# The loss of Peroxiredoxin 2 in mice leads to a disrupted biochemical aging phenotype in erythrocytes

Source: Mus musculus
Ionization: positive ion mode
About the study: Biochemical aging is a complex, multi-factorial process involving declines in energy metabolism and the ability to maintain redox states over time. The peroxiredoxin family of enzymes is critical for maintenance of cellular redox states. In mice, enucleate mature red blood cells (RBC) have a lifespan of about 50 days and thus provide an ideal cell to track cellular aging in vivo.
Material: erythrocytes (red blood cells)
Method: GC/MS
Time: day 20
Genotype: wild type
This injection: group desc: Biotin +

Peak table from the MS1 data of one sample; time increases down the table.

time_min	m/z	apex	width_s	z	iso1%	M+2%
11.25	191.2	8.6e4	3	-	-	-
11.25	133.0	6.7e4	2	-	-	-
11.32	86.2	8.1e4	1	-	-	-
11.32	145.0	7.0e4	1	-	-	-
11.36	67.2	8.9e4	1	-	-	-
11.36	209.1	7.0e4	3	1	21	-
11.36	144.7	2.4e5	2	-	-	-
11.36	72.3	1.8e5	1	-	-	-
11.36	312.6	1.1e5	1	-	-	-
11.36	146.3	1.0e5	3	-	-	-
11.36	299.2	7.7e4	2	-	-	-
11.36	98.3	7.5e4	1	-	-	-
11.36	83.2	6.8e4	2	-	-	-
11.36	68.3	6.0e4	1	-	-	-
11.36	131.1	2.4e5	1	-	-	-
11.36	57.0	1.9e5	1	-	-	-
11.36	133.1	1.9e5	1	-	-	-
11.36	69.1	1.5e5	1	-	-	-
11.36	130.2	1.4e5	1	-	-	-
11.36	115.5	1.1e5	1	-	-	-
11.36	128.3	1.1e5	2	-	-	-
11.36	56.1	1.1e5	1	-	-	-
11.36	269.2	1.1e5	1	-	-	-
11.36	58.2	7.6e4	2	-	-	-
11.36	71.0	7.0e4	2	-	-	-
11.36	81.2	6.6e4	1	-	-	-
11.37	116.3	2.2e5	1	-	-	-
11.37	208.1	1.5e5	4	-	-	-
11.37	281.1	9.9e4	4	-	-	-
11.37	95.2	6.7e4	2	-	-	-
11.37	84.2	6.6e4	1	-	-	-
11.37	60.9	6.2e4	2	-	-	-
11.37	71.3	6.1e4	2	-	-	-
11.37	59.2	5.9e4	2	-	-	-
11.39	73.4	1.7e5	2	-	-	-
11.40	96.1	6.1e4	1	-	-	-
11.41	146.7	1.4e5	2	-	-	-
11.42	72.4	1.1e5	4	-	-	-
11.43	74.1	7.5e4	3	-	-	-
11.43	283.1	5.9e4	2	-	-	-
11.44	191.1	7.7e4	1	-	-	-
11.44	96.0	7.4e4	1	-	-	-
11.44	206.7	1.6e5	3	-	-	-
11.45	193.2	8.1e4	2	-	-	-
11.49	280.9	1.0e5	2	1	32	-
11.51	146.5	9.4e4	3	-	-	-
11.51	209.2	8.3e4	2	-	-	-
11.52	206.2	7.5e4	2	-	-	-
11.52	96.2	7.4e4	3	-	-	-
11.53	281.2	1.1e5	3	-	-	-
11.54	317.7	8.5e4	2	-	-	-
11.54	76.1	6.5e4	1	-	-	-
11.54	219.2	6.1e4	1	1	27	-
11.55	191.2	2.4e5	2	-	-	-
11.55	204.1	2.0e5	1	-	-	-
11.55	318.3	1.4e5	1	-	-	-
11.55	265.2	1.2e5	1	-	-	-
11.55	148.1	9.3e4	1	-	-	-
11.55	221.2	8.6e4	1	-	-	-
11.55	103.1	7.0e4	1	-	-	-
11.55	319.2	6.9e4	1	-	-	-
11.55	192.2	6.4e4	2	-	-	-
11.55	149.2	7.6e4	3	-	-	-
11.55	206.5	7.1e4	2	-	-	-
11.55	129.2	6.3e4	1	-	-	-
11.56	299.2	1.3e5	2	1	34	28
11.56	56.2	6.0e4	1	-	-	-
11.61	192.2	6.2e4	1	-	-	-
11.61	206.4	1.5e5	2	-	-	-
11.62	146.7	1.6e5	2	-	-	-
11.62	69.1	1.8e5	1	-	-	-
11.62	89.0	1.5e5	1	-	-	-
11.62	77.9	1.4e5	2	-	-	-
11.62	70.1	1.2e5	1	-	-	-
11.62	104.7	1.1e5	2	-	-	-
11.62	85.2	9.9e4	1	-	-	-
11.62	103.2	8.9e4	3	-	-	-
11.62	132.2	8.6e4	2	-	-	-
11.62	117.2	8.6e4	1	-	-	-
11.62	79.3	7.1e4	2	-	-	-
11.62	118.6	6.6e4	1	-	-	-
11.62	67.1	6.5e4	1	-	-	-
11.63	65.1	1.8e5	1	-	-	-
11.63	78.1	1.6e5	2	-	-	-
11.63	116.9	1.5e5	2	-	-	-
11.63	77.1	1.5e5	1	-	-	-
11.63	119.1	1.3e5	1	-	-	-
11.63	79.1	1.2e5	2	-	-	-
11.63	56.1	9.7e4	1	-	-	-
11.63	72.0	8.8e4	2	-	-	-
11.63	102.9	7.7e4	2	-	-	-
11.63	134.2	7.2e4	1	-	-	-
11.63	273.0	6.3e4	1	-	-	-
11.63	106.2	6.2e4	1	-	-	-
11.63	316.2	6.1e4	2	-	-	-
11.63	83.2	6.0e4	1	-	-	-
11.63	217.2	1.9e5	1	-	-	-
11.63	299.2	1.8e5	2	1	27	20
11.63	315.2	1.6e5	1	-	-	-
11.63	357.2	1.3e5	1	1	26	21
11.63	281.0	1.1e5	2	-	-	-
11.63	96.1	1.1e5	1	-	-	-
11.63	74.1	9.7e4	2	-	-	-
11.64	216.8	1.1e5	1	-	-	-
11.67	209.2	8.7e4	2	-	-	-
11.67	148.1	9.0e4	2	-	-	-
11.67	298.9	7.3e4	2	-	-	-
11.68	281.9	8.4e4	1	-	-	-
11.68	221.2	6.9e4	1	-	-	-
11.68	341.1	6.1e4	2	-	-	-
11.70	191.1	8.1e4	2	-	-	-
11.71	74.9	1.2e5	2	-	-	-
11.71	96.2	7.0e4	2	-	-	-
11.73	221.2	6.6e4	2	-	-	-
11.74	96.2	6.6e4	1	-	-	-
11.75	221.2	7.6e4	1	1	14	-
11.80	299.0	1.5e5	6	-	-	-
11.80	305.2	6.6e4	2	-	-	-
11.83	327.3	7.8e4	2	-	-	-
11.83	96.1	6.3e4	3	-	-	-
11.86	132.9	7.6e4	3	-	-	-
11.87	208.2	1.7e5	1	-	-	-
11.88	77.0	6.5e4	7	-	-	-
11.90	341.4	7.1e4	2	-	-	-
11.90	206.6	1.5e5	2	-	-	-
11.91	191.1	8.7e4	1	-	-	-
11.93	298.2	1.9e5	1	-	-	-
11.93	72.3	1.6e5	2	-	-	-
11.93	209.1	1.3e5	2	-	-	-
11.93	133.0	1.2e5	2	-	-	-
11.93	315.2	1.1e5	2	-	-	-
11.93	227.2	9.1e4	2	-	-	-
11.93	253.1	8.8e4	1	-	-	-
11.93	77.1	8.7e4	5	-	-	-
11.93	217.3	8.1e4	2	-	-	-
11.93	369.3	7.8e4	1	-	-	-
11.94	146.8	1.6e5	2	-	-	-
11.94	148.2	6.2e4	2	-	-	-
11.94	76.8	9.3e4	3	-	-	-
11.95	197.1	6.1e4	2	-	-	-
11.95	56.1	9.9e4	2	-	-	-
11.97	341.2	6.8e4	1	-	-	-
11.99	193.2	6.1e4	2	-	-	-
11.99	282.1	5.9e4	1	-	-	-
12.01	146.7	1.7e5	3	-	-	-
12.02	315.3	2.1e5	1	1	17	14
12.02	146.3	1.2e5	2	-	-	-
12.02	343.3	1.1e5	2	-	-	-
12.02	255.1	8.9e4	1	1	25	-
12.02	271.2	8.2e4	1	-	-	-
12.02	221.2	7.1e4	1	-	-	-
12.02	242.6	6.1e4	2	-	-	-
12.02	227.1	2.6e5	1	1	24	17
12.02	342.2	2.5e5	1	-	-	-
12.02	211.1	2.5e5	1	1	24	19
12.02	191.2	2.1e5	1	-	-	-
12.02	133.1	1.5e5	3	-	-	-
12.02	243.3	1.3e5	1	-	-	-
12.02	300.1	1.1e5	1	1	32	-
12.02	369.2	8.8e4	1	-	-	-
12.02	217.2	8.1e4	2	-	-	-
12.02	204.2	8.0e4	1	-	-	-
12.02	344.3	6.7e4	1	-	-	-
12.02	131.1	6.6e4	2	-	-	-
12.02	192.0	6.1e4	1	-	-	-
12.02	305.2	6.0e4	1	-	-	-
12.03	72.2	7.3e4	2	-	-	-
12.04	206.1	6.7e4	4	-	-	-
12.04	205.1	6.0e4	2	-	-	-
12.05	95.3	1.5e5	3	-	-	-
12.05	81.0	8.6e4	1	-	-	-
12.05	93.0	7.9e4	3	-	-	-
12.05	121.2	7.8e4	1	-	-	-
12.05	79.1	6.7e4	1	-	-	-
12.05	67.1	1.9e5	2	-	-	-
12.05	71.0	7.7e4	2	-	-	-
12.06	208.3	7.9e4	3	-	-	-
12.06	190.8	6.2e4	3	-	-	-
12.06	94.4	6.8e4	1	-	-	-
12.06	84.2	6.0e4	2	-	-	-
12.07	81.1	1.6e5	1	-	-	-
12.07	69.1	1.5e5	1	-	-	-
12.07	116.1	1.4e5	1	-	-	-
12.07	74.1	1.3e5	2	-	-	-
12.07	145.2	1.2e5	1	-	-	-
12.07	131.1	1.1e5	1	-	-	-
12.07	72.2	9.9e4	1	-	-	-
12.07	97.1	9.4e4	1	-	-	-
12.07	83.2	9.4e4	1	-	-	-
12.07	97.9	8.7e4	1	-	-	-
12.07	132.1	8.6e4	2	-	-	-
12.07	146.5	7.9e4	2	-	-	-
12.07	130.1	7.7e4	2	-	-	-
12.07	56.2	6.5e4	2	-	-	-
12.07	96.5	6.2e4	3	-	-	-
12.07	96.1	1.4e5	2	-	-	-
12.07	57.2	9.5e4	2	-	-	-
12.07	94.9	8.7e4	3	-	-	-
12.07	54.1	6.9e4	4	-	-	-
12.07	70.1	6.1e4	2	-	-	-
